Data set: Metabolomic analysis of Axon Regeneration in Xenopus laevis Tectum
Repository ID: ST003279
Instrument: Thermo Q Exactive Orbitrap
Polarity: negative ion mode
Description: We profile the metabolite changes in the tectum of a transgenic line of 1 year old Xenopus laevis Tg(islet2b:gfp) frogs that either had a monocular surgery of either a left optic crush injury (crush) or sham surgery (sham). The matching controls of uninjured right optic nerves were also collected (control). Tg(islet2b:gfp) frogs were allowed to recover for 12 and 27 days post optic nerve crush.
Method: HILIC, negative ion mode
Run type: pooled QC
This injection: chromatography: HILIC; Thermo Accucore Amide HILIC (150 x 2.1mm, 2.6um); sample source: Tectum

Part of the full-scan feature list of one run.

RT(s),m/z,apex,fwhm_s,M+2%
780,106.040,4.8e5,5,-
781,198.808,4.9e5,8,-
782,193.815,9.8e5,4,-
782,84.950,8.6e5,23,-
782,92.927,4.9e5,14,-
782,188.897,2.2e5,5,-
782,105.045,2.0e5,18,-
782,190.894,1.4e5,6,-
783,173.084,6.3e5,7,-
783,105.959,2.0e5,4,-
783,182.988,1.9e5,34,-
783,134.894,9.9e4,4,-
784,116.927,8.1e5,8,-
784,143.107,2.0e5,12,-
784,136.909,1.5e5,4,-
784,199.799,6.5e4,34,-
784,168.913,4.8e4,9,-
785,80.974,5.5e5,19,-
785,94.924,3.4e5,21,-
785,130.956,2.7e5,31,-
785,162.842,1.7e5,10,-
785,116.003,1.6e5,9,-
785,166.836,5.2e4,6,-
786,172.083,5.0e5,17,-
786,166.833,3.6e5,5,-
786,345.184,1.6e5,16,-
786,197.802,1.5e5,4,-
786,197.812,1.4e5,19,-
786,422.600,1.1e5,14,-
787,189.858,1.2e6,4,-
787,158.846,1.0e6,13,-
787,173.084,7.7e5,7,-
787,198.808,6.2e5,4,-
787,221.800,5.2e5,5,-
787,223.799,4.8e5,5,61
787,138.859,3.8e5,5,-
787,157.872,2.8e5,22,-
787,125.898,2.3e5,15,-
787,105.959,2.2e5,4,-
787,156.056,2.2e5,23,-
787,115.920,1.7e5,9,-
787,135.075,1.5e5,6,-
787,165.836,1.3e5,6,-
787,159.869,1.1e5,9,-
787,228.994,8.3e4,70,-
787,220.814,6.0e4,12,-
787,114.933,5.4e4,9,-
787,211.806,4.9e4,70,-
787,182.879,4.8e4,10,-
788,190.928,1.2e6,10,-
788,136.861,1.0e6,5,-
788,123.901,8.4e5,6,-
788,206.944,1.9e5,20,-
788,197.803,1.7e5,15,-
788,141.016,1.6e5,6,-
788,234.976,1.3e5,5,-
788,231.978,1.2e5,19,-
788,172.109,9.0e4,6,-
788,152.922,8.3e4,54,-
788,194.103,8.2e4,7,-
788,172.056,7.9e4,4,-
788,199.800,7.7e4,9,-
788,227.794,7.0e4,13,-
788,172.064,6.2e4,17,-
788,172.111,5.9e4,29,-
788,300.963,5.7e4,7,-
788,160.938,5.1e4,40,-
788,192.958,4.9e4,47,-
789,194.915,6.1e5,6,-
789,140.985,5.1e5,16,-
789,121.028,2.7e5,18,-
791,140.912,4.4e5,5,-
791,188.897,2.4e5,4,-
791,167.931,1.6e5,4,-
791,172.119,7.3e4,6,-
791,220.797,6.9e4,14,-
791,169.928,5.5e4,7,-
791,144.906,5.3e4,5,-
792,158.846,8.2e5,4,-
792,198.808,6.8e5,9,-
792,196.811,6.0e5,22,-
792,413.650,5.9e5,7,-
792,411.653,5.6e5,7,-
792,418.606,4.3e5,14,-
792,415.647,4.1e5,5,-
792,416.609,3.9e5,14,-
792,420.603,3.0e5,16,-
792,441.682,2.4e5,42,-
792,439.685,2.3e5,17,-
792,182.988,2.2e5,49,-
792,409.656,2.0e5,8,-
792,414.612,2.0e5,14,-
792,195.806,1.3e5,23,-
792,417.644,1.3e5,15,-
792,172.057,9.7e4,4,-
793,106.040,7.0e5,10,-
793,83.024,6.0e5,6,-
793,434.580,1.7e5,6,-
793,443.679,1.5e5,16,-
793,437.688,1.2e5,17,-
